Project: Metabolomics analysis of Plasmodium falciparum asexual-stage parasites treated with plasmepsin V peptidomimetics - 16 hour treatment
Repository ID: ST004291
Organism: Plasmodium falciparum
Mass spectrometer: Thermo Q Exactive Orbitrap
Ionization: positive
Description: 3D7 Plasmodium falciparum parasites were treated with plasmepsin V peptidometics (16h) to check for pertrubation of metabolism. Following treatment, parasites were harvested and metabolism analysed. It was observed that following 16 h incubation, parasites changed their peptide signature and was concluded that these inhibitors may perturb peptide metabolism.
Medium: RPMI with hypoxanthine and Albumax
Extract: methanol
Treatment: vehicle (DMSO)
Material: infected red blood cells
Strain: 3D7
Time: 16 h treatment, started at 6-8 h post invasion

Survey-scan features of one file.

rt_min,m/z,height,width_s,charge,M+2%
31.03,227.151,5.3e4,11,-,-
31.11,801.811,5.4e4,62,-,-
31.11,340.329,4.8e4,10,-,-
31.11,340.202,4.3e4,8,-,-
31.12,528.855,4.7e4,35,-,-
31.12,686.329,3.7e4,5,-,-
31.14,1011.265,4.2e4,19,-,-
31.15,227.199,4.9e4,6,-,-
31.15,128.963,3.6e4,4,-,-
31.19,706.338,5.3e4,25,-,-
31.20,173.080,4.8e4,14,-,-
31.20,317.172,4.5e4,9,-,-
31.22,979.765,9.8e4,15,-,-
31.22,340.190,4.5e4,10,-,-
31.23,969.775,5.4e4,22,-,-
31.23,665.818,3.7e4,17,-,-
31.25,453.277,6.6e4,69,-,-
31.25,227.151,5.5e4,10,-,-
31.25,1273.701,5.1e4,14,-,-
31.25,118.086,4.4e4,7,-,-
31.25,128.943,3.7e4,23,-,-
31.26,928.755,3.9e4,6,-,-
31.28,128.963,4.7e4,14,-,-
31.28,239.089,4.3e4,8,-,-
31.30,948.764,5.2e4,19,-,-
31.30,664.347,4.8e4,19,2,-
31.30,304.248,3.7e4,28,-,-
31.35,506.873,6.4e4,11,-,-
31.35,622.857,3.7e4,5,-,-
31.38,780.801,5.9e4,18,-,-
31.39,340.203,4.0e4,12,-,-
31.41,696.817,5.1e4,41,-,-
31.41,801.310,5.0e4,8,-,-
31.41,1180.702,3.7e4,12,-,-
31.43,832.310,4.8e4,6,-,-
31.43,497.856,4.4e4,7,-,-
31.44,342.265,3.9e4,12,-,-
31.47,675.337,4.3e4,10,-,-
31.47,874.300,3.9e4,6,-,-
31.47,256.059,3.7e4,10,-,-
31.51,128.972,4.7e4,9,-,-
31.51,340.192,4.6e4,9,2,-
31.51,128.937,4.6e4,8,-,-
31.51,227.138,4.6e4,10,-,-
31.51,352.754,4.5e4,8,-,-
31.52,622.357,5.0e4,4,-,-
31.52,317.172,4.3e4,22,-,-
31.52,1095.248,3.9e4,6,-,-
31.57,875.772,4.1e4,7,-,-
31.63,874.802,3.7e4,3,-,-
31.67,318.756,4.1e4,7,-,-
31.68,700.625,5.7e4,29,-,-
31.70,801.813,4.6e4,9,-,-
31.70,128.963,3.9e4,5,-,-
31.75,227.213,4.2e4,17,-,-
31.75,340.178,4.2e4,12,-,-
31.75,227.131,3.8e4,5,-,-
31.75,453.448,3.7e4,9,-,-
31.76,770.310,4.8e4,4,-,-
31.76,342.265,3.9e4,11,-,-
31.78,226.180,3.9e4,13,-,-
31.79,633.849,4.8e4,16,-,-
31.79,227.199,4.7e4,16,-,-
31.79,1179.724,4.6e4,13,-,-
31.87,581.836,5.7e4,9,-,-
31.91,843.802,4.4e4,8,-,-
31.97,833.779,4.5e4,4,-,-
